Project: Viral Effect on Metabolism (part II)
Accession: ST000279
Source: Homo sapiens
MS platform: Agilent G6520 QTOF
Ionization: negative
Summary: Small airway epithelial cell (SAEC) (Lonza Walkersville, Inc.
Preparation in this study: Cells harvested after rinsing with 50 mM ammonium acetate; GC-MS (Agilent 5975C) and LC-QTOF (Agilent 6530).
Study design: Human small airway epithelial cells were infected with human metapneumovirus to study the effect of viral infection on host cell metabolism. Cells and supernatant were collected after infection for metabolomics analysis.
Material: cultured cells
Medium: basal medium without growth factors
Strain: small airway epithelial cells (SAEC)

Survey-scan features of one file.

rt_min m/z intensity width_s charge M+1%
22.29 271.030 1.6e3 10 - -
22.29 112.985 9.9e2 36 - -
22.31 196.994 1.1e3 29 - -
22.32 209.070 1.2e3 7 - -
22.34 423.272 1.2e3 12 - -
22.36 188.939 9.4e2 36 - -
22.37 312.986 1.1e3 44 - -
22.39 352.860 1.2e3 9 - -
22.41 435.285 1.5e3 63 - -
22.44 196.903 1.2e3 19 - -
22.46 271.023 1.4e3 7 - -
22.46 370.868 1.2e3 20 - -
22.47 288.912 1.5e3 25 - -
22.47 591.335 1.3e3 83 - -
22.47 254.905 1.2e3 82 - -
22.49 365.233 1.1e3 17 - -
22.49 463.284 9.9e2 30 - -
22.51 304.169 9.7e2 88 - -
22.52 216.920 9.3e2 18 - -
22.54 198.953 1.7e3 29 - -
22.59 132.997 1.2e3 54 - -
22.59 325.025 9.1e2 9 - -
22.64 609.351 1.2e3 74 - -
22.64 500.835 9.2e2 21 1 43
22.66 249.025 1.7e3 12 - -
22.67 312.985 1.2e3 14 - -
22.67 461.289 1.1e3 16 - -
22.67 168.962 9.9e2 15 - -
22.67 215.035 9.9e2 111 - -
22.69 249.022 2.2e3 16 - -
22.74 197.035 1.0e3 18 - -
22.76 214.914 1.8e3 117 - -
22.77 271.028 1.4e3 29 - -
22.79 263.038 1.2e3 31 - -
22.79 188.940 9.1e2 7 - -
22.81 134.971 1.7e3 66 - -
22.86 196.902 1.2e3 17 - -
22.87 288.913 1.6e3 23 - -
22.89 253.071 1.3e3 46 - -
22.92 380.903 1.5e3 18 - -
22.92 176.974 9.7e2 7 - -
22.94 253.068 1.1e3 6 - -
22.96 312.987 1.4e3 36 - -
22.97 293.890 1.6e3 80 - -
22.97 196.904 1.5e3 31 - -
22.99 473.278 1.3e3 141 1 46
22.99 908.053 9.0e2 339 - -
23.01 270.879 1.3e3 8 1 29
23.02 441.870 1.0e3 129 - -
23.04 582.365 1.0e3 23 - -
23.06 318.263 1.2e3 11 - -
23.06 461.287 1.0e3 58 - -
23.07 196.993 1.1e3 30 - -
23.09 330.998 1.1e3 33 - -
23.11 500.837 1.3e3 140 - -
23.14 198.955 1.7e3 21 - -
23.16 358.879 1.9e3 278 - -
23.16 271.027 1.7e3 30 - -
23.16 116.998 1.1e3 18 - -
23.17 186.977 2.3e3 12 - -
23.17 288.914 1.7e3 9 - -
23.17 312.900 1.0e3 15 - -
23.21 253.072 1.7e3 13 - -
23.22 448.265 9.8e2 5 - -
23.22 583.342 9.1e2 22 - -
23.26 605.997 1.1e3 162 - -
23.26 215.034 9.4e2 23 - -
23.27 191.021 1.0e3 9 - -
23.27 374.852 9.2e2 15 - -
23.27 463.280 9.1e2 6 - -
23.29 176.930 2.1e3 136 - -
23.31 448.273 9.4e2 9 - -
23.31 255.020 9.2e2 12 - -
23.34 1041.041 1.3e3 9 - -
23.34 706.996 1.0e3 38 - -
23.34 957.972 9.9e2 6 - -
23.34 1177.238 9.8e2 55 - -
23.37 198.956 1.5e3 15 - -
23.37 195.032 9.4e2 15 - -
23.41 286.049 1.0e3 9 - -
23.42 253.068 1.5e3 17 - -
23.44 395.867 1.8e3 70 - -
23.44 535.803 9.2e2 12 - -
23.44 241.217 9.2e2 25 - -
23.46 254.905 1.4e3 37 - -
23.46 297.027 1.0e3 87 - -
23.49 288.910 1.7e3 21 - -
23.49 116.997 1.1e3 8 - -
23.51 270.881 1.7e3 99 - -
23.51 275.106 1.1e3 49 - -
23.52 476.329 1.3e3 6 - -
23.54 263.038 1.2e3 39 - -
23.56 121.129 1.4e3 9 - -
23.56 435.287 1.3e3 20 - -
23.57 123.035 9.2e2 23 - -
23.59 205.053 1.0e3 114 - -
23.62 195.937 9.4e2 4 - -
23.64 94.981 1.2e3 22 - -
23.64 311.901 9.2e2 48 - -
23.66 195.034 1.1e3 17 - -
